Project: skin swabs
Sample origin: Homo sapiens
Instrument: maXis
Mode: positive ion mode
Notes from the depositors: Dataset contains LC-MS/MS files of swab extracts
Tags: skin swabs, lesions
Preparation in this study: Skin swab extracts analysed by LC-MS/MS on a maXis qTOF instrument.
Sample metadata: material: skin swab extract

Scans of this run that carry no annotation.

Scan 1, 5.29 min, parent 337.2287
```text
330.6964 ... 28
321.2200 ... 27
301.2165 ... 28
289.2237 ... 34
273.2219 ... 100
271.2168 ... 27
260.1694 ... 32
256.2226 ... 49
255.2068 ... 44
253.2003 ... 29
245.1855 ... 32
193.1240 ... 30
149.0981 ... 25
147.1154 ... 36
```

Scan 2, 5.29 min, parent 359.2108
```text
359.2161 ... 100
357.2087 ... 75
357.1277 ... 15
343.2719 ... 23
319.2310 ... 28
315.1589 ... 11
314.2766 ... 31
301.2057 ... 19
295.1870 ... 22
269.1994 ... 25
226.9613 ... 17
215.1393 ... 13
212.1928 ... 12
199.0993 ... 20
```

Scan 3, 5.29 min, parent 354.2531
```text
337.2463 ... 7
336.2220 ... 16
319.2274 ... 26
307.2267 ... 21
301.2116 ... 8
291.2336 ... 9
273.2209 ... 19
205.0844 ... 7
193.1136 ... 7
173.1252 ... 8
168.1067 ... 13
167.1085 ... 100
147.1190 ... 7
107.0850 ... 22
```

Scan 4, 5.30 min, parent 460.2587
```text
423.3326 ... 63
415.2204 ... 100
381.1527 ... 59
379.2386 ... 55
376.1980 ... 63
362.3293 ... 62
297.0897 ... 69
225.1285 ... 70
135.0798 ... 67
133.1005 ... 59
131.0757 ... 72
130.0658 ... 55
119.0849 ... 80
116.0797 ... 96
```

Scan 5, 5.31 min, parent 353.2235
```text
335.2165 ... 14
312.1276 ... 17
307.2160 ... 28
301.2146 ... 24
287.2063 ... 11
273.2204 ... 20
255.2135 ... 10
193.1588 ... 11
182.1233 ... 11
167.1062 ... 100
165.0874 ... 13
123.1129 ... 14
107.0835 ... 44
95.0898 ... 13
```

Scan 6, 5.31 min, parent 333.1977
```text
317.2072 ... 45
315.1925 ... 22
299.2021 ... 28
289.2179 ... 44
288.2045 ... 43
287.1996 ... 100
271.2042 ... 50
269.1936 ... 31
259.2008 ... 33
255.2089 ... 19
241.1919 ... 26
209.0990 ... 26
175.1149 ... 20
157.1003 ... 19
```

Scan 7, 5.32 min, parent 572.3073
```text
569.3203 ... 5
368.2784 ... 5
330.1708 ... 19
305.2068 ... 6
304.1946 ... 14
291.1439 ... 6
290.1453 ... 9
289.1432 ... 100
287.0449 ... 6
244.2251 ... 12
199.1496 ... 6
169.0223 ... 6
132.0752 ... 6
120.9521 ... 9
```

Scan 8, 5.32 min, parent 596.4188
```text
594.3729 ... 12
579.8643 ... 11
493.5928 ... 10
416.3267 ... 13
386.3318 ... 10
353.2460 ... 12
317.2470 ... 12
312.1315 ... 27
311.1261 ... 100
281.0975 ... 11
244.2287 ... 65
230.2424 ... 13
142.9348 ... 11
117.0594 ... 13
```

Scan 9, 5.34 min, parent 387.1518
```text
384.8136 ... 17
364.1435 ... 78
359.1385 ... 26
343.1205 ... 23
341.2823 ... 19
341.1292 ... 100
323.1160 ... 70
305.1064 ... 40
279.1261 ... 23
263.1992 ... 23
252.1679 ... 23
166.0885 ... 24
138.9134 ... 25
136.9197 ... 27
```

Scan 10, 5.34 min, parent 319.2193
```text
319.2184 ... 56
317.2082 ... 94
301.2168 ... 42
274.2266 ... 63
273.3382 ... 28
273.2252 ... 100
271.2170 ... 26
255.2104 ... 89
243.2057 ... 29
219.1409 ... 35
165.1280 ... 23
148.1241 ... 29
147.1167 ... 22
131.0682 ... 23
```

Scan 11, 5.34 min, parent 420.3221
```text
402.3238 ... 81
359.3015 ... 12
358.2974 ... 26
356.2350 ... 10
316.2681 ... 13
315.2771 ... 12
314.2686 ... 36
302.1681 ... 14
271.2429 ... 24
270.2423 ... 100
234.9509 ... 14
230.9388 ... 11
226.9447 ... 11
177.1108 ... 14
```

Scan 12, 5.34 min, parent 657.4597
```text
655.4559 ... 19
416.2110 ... 26
415.2092 ... 66
407.2940 ... 35
343.1155 ... 19
291.2179 ... 41
281.1436 ... 42
233.1801 ... 60
185.1613 ... 22
175.1325 ... 41
135.0810 ... 17
119.0850 ... 50
117.0901 ... 100
89.0627 ... 20
```

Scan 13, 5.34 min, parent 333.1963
```text
315.1960 ... 20
290.2256 ... 15
289.2249 ... 32
289.1446 ... 14
288.2132 ... 27
287.2001 ... 100
271.2027 ... 19
270.2671 ... 22
269.1877 ... 42
231.1414 ... 33
229.1117 ... 15
226.2122 ... 31
222.0582 ... 14
189.1252 ... 18
```

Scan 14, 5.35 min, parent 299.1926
```text
281.1870 ... 16
279.2350 ... 5
254.1982 ... 14
253.1964 ... 100
212.1518 ... 19
211.1487 ... 19
203.0858 ... 4
185.1307 ... 8
173.1312 ... 9
171.1170 ... 5
169.1018 ... 12
159.1175 ... 11
155.0847 ... 6
113.0991 ... 4
```

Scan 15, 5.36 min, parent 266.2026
```text
237.1618 ... 67
185.1281 ... 70
98.9831 ... 100
```

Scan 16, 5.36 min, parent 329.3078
```text
269.2702 ... 31
268.2649 ... 100
249.1830 ... 4
228.0856 ... 3
226.2158 ... 4
224.1687 ... 3
117.0891 ... 3
```

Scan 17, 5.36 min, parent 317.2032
```text
315.1928 ... 24
299.2015 ... 33
273.2238 ... 100
271.2040 ... 32
217.1497 ... 15
201.1622 ... 21
189.1243 ... 19
189.0383 ... 19
187.1043 ... 14
172.1243 ... 16
159.0855 ... 12
157.1013 ... 16
149.1365 ... 14
109.0628 ... 13
```

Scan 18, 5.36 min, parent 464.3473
```text
464.3500 ... 74
447.3365 ... 35
446.3436 ... 92
359.3039 ... 32
358.2915 ... 85
315.2745 ... 36
314.2713 ... 100
271.2419 ... 36
270.2446 ... 56
221.1623 ... 24
203.1670 ... 29
188.1198 ... 29
97.1030 ... 25
89.0580 ... 28
```

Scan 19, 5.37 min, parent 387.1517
```text
367.2453 ... 21
359.1530 ... 28
342.1263 ... 15
341.1327 ... 100
323.1181 ... 41
307.1578 ... 13
305.1155 ... 20
293.2081 ... 15
241.2051 ... 18
225.1508 ... 22
190.9510 ... 24
136.9213 ... 24
120.0121 ... 16
103.0744 ... 17
```

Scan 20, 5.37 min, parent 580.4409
```text
476.3625 ... 13
434.3895 ... 14
354.1488 ... 13
339.2217 ... 19
317.2316 ... 16
312.1302 ... 23
311.1257 ... 58
301.1275 ... 15
284.1955 ... 14
258.1555 ... 13
245.2290 ... 17
244.2277 ... 100
193.0522 ... 22
133.0786 ... 14
```

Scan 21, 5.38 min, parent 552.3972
```text
534.4116 ... 6
491.3809 ... 10
490.3694 ... 14
447.3549 ... 18
446.3490 ... 60
403.3245 ... 20
402.3221 ... 100
370.2465 ... 11
359.2957 ... 18
358.2968 ... 70
315.2729 ... 10
314.2697 ... 35
289.1424 ... 7
244.2234 ... 7
```

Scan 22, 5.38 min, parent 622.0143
```text
620.4244 ... 30
619.4235 ... 100
618.4225 ... 65
540.0001 ... 32
477.9879 ... 21
455.9823 ... 18
415.9811 ... 17
413.9787 ... 19
393.9720 ... 25
359.2171 ... 40
336.9511 ... 20
311.1234 ... 26
289.9447 ... 17
225.9252 ... 17
```

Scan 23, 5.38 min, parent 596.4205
```text
534.4005 ... 6
491.3735 ... 9
490.3759 ... 24
447.3516 ... 15
446.3515 ... 78
414.2688 ... 6
403.3285 ... 17
402.3222 ... 100
359.2991 ... 10
358.2954 ... 62
314.2676 ... 14
312.1331 ... 5
311.1290 ... 32
177.1124 ... 6
```

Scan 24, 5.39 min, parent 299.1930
```text
297.2548 ... 47
263.2353 ... 46
257.2465 ... 58
254.1934 ... 67
253.1953 ... 60
239.2455 ... 55
211.1488 ... 58
199.1455 ... 51
183.1168 ... 100
155.0887 ... 47
153.1241 ... 47
114.0974 ... 54
110.1035 ... 47
95.0854 ... 65
```

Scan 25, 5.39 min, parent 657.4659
```text
641.4654 ... 39
640.4689 ... 100
640.4067 ... 14
623.4543 ... 14
534.3997 ... 21
490.3759 ... 16
446.3447 ... 21
402.3225 ... 59
358.2952 ... 26
273.2193 ... 14
233.1850 ... 16
175.1358 ... 28
163.1340 ... 14
99.0775 ... 20
```

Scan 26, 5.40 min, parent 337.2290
```text
320.2304 ... 13
319.2269 ... 100
317.2076 ... 9
302.2286 ... 11
301.2143 ... 59
291.2322 ... 40
273.2224 ... 41
272.2112 ... 9
271.2053 ... 11
255.2127 ... 38
245.2245 ... 32
243.2046 ... 11
193.1149 ... 13
147.1168 ... 22
```

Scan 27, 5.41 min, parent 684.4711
```text
682.3717 ... 15
578.4346 ... 14
535.4009 ... 21
534.4068 ... 34
502.3260 ... 14
491.3683 ... 15
490.3745 ... 100
448.3548 ... 20
446.3456 ... 35
403.3289 ... 20
402.3182 ... 35
334.3062 ... 14
237.0846 ... 20
187.9336 ... 18
```

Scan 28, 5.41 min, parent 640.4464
```text
637.3517 ... 17
626.8350 ... 27
534.3939 ... 37
500.5046 ... 17
492.3797 ... 24
491.4142 ... 19
490.3653 ... 53
447.3540 ... 33
446.3489 ... 56
403.3278 ... 39
402.3214 ... 100
359.3083 ... 25
358.2964 ... 36
291.0771 ... 19
```

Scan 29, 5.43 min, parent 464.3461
```text
340.1858 ... 3
283.1904 ... 4
227.2896 ... 4
227.2162 ... 9
226.2167 ... 100
176.1322 ... 4
89.0585 ... 4
```

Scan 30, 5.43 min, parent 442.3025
```text
403.1313 ... 86
384.1851 ... 32
381.0795 ... 36
380.1179 ... 100
300.1590 ... 41
261.1314 ... 31
231.1728 ... 48
229.9333 ... 31
217.1177 ... 33
211.9311 ... 73
201.1283 ... 35
193.9249 ... 53
191.1418 ... 39
167.0504 ... 34
```
